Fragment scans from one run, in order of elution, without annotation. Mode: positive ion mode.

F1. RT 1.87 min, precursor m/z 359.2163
strong (>30%): 271.1160 341.1464
medium (5-30%): 85.0902 146.9270 169.1836 183.0900 184.0977 213.1456 219.0382 243.0565 247.2004 249.3116 255.1211 267.1494 295.1768 296.2124 299.0655 300.0938 300.9451 317.3362 319.0088 342.3614

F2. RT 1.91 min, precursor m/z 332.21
strong (>30%): 315.1677
medium (5-30%): 141.1263 171.1565 185.1421 227.2367 255.1776 269.1998 273.1213 287.2532 297.2608 314.2537 332.2065
weak (<5%): 157.1512 169.1656 181.1621 281.1707 285.3013 290.2756

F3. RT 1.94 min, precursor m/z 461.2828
strong (>30%): 289.2126 303.3073 341.1703 443.2063
medium (5-30%): 85.0615 97.1115 109.1019 141.1231 143.1225 178.9975 244.0661 321.2115 329.1539 348.2037 349.1346 373.0298 398.3148 401.1555 416.2166 416.9607 426.4516 444.2939

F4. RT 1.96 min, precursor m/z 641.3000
strong (>30%): 267.2833 340.0643 543.3205 555.8939 567.3837 579.3271 623.5597 624.3735
medium (5-30%): 287.0870 309.3560 339.1197 352.0294 394.3551 411.3547 437.2927 453.2709 483.1040 581.1122 595.2798 597.0132 606.1038 611.1882

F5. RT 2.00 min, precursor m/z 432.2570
strong (>30%): 275.1311 320.8409 323.0430 370.3685 387.3457 388.3620 388.9950 415.1341 416.1552
medium (5-30%): 123.0812 127.1424 225.0171 271.1264 289.2227 303.2181 317.1824 329.3759 335.1748 371.1838 373.1048 374.1831 397.3647

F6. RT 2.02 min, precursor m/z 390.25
strong (>30%): 327.2837 345.4081 372.2177 373.2714
medium (5-30%): 122.9918 140.1776 141.1509 157.1519 169.2062 179.2295 187.1542 211.1335 227.1648 260.1534 269.1984 306.1509 316.2956 330.3893 331.2359 339.3695 344.7965 355.3133

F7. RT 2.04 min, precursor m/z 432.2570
strong (>30%): 369.3617 415.2491
medium (5-30%): 99.0187 113.1075 127.1436 153.1079 173.1464 285.2389 302.3622 309.2583 320.9015 329.2223 341.1216 372.3876 387.3078 397.1751 414.3861 415.9229
weak (<5%): 125.1635 227.0804 295.1739 389.1916

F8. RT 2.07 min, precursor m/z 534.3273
strong (>30%): 503.1024 517.3912 518.4345 519.2075
medium (5-30%): 281.0675 291.2072 311.3789 351.3233 360.9278 405.3517 447.3605 461.4704 463.0908 472.4515 475.0289 477.3851 490.3882 495.0397 501.5294 520.5470 528.0642
weak (<5%): 455.1774

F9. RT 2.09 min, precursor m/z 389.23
strong (>30%): 354.0768 371.0636 372.2047
medium (5-30%): 181.1419 197.2442 203.1571 224.1823 242.9795 259.2982 267.0714 271.0173 291.0939 316.9897 326.1461 329.3382 330.1792 331.2549 341.1341 343.4075 344.1763 345.2129 346.0052

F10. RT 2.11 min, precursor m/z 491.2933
strong (>30%): 446.3637 473.4450 474.3971
medium (5-30%): 215.1057 281.3498 294.9443 307.1229 332.2086 344.9603 361.2499 372.3420 373.2000 377.2107 393.0915 405.2505 427.4048 428.3704 431.0785 447.4141 455.0842 456.1747 459.4610

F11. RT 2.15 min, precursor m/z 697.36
strong (>30%): 323.3188 340.0055 680.3061
medium (5-30%): 393.3576 451.0616 466.9900 509.4693 525.2719 567.3348 568.8503 577.3996 599.3958 638.0030 639.1651 642.5834 646.1916 652.4249 653.4794 659.4853 675.6693 678.4487 679.5075

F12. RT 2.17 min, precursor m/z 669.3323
strong (>30%): 295.3333 652.3787
medium (5-30%): 137.1369 312.3386 325.7042 340.1218 395.3818 479.4329 481.4490 539.2197 563.1700 567.2947 571.2422 581.2859 589.5588 609.4536 611.4102 613.6210 624.9934 631.2151 633.1365 651.0839

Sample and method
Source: Homo sapiens
MS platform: LTQ Orbitrap Velos
Study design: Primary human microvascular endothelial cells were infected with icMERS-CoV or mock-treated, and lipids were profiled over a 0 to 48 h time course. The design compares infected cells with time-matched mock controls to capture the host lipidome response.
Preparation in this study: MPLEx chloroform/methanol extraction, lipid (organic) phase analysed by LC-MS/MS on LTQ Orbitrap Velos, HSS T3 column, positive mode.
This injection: method: lipidomics, positive mode, HSS T3 column, LTQ Orbitrap Velos; material: primary human microvascular endothelial cells; treatment: icMERS-CoV infection; extract: MPLEx chloroform phase (lipids); time: 48 h
Dataset: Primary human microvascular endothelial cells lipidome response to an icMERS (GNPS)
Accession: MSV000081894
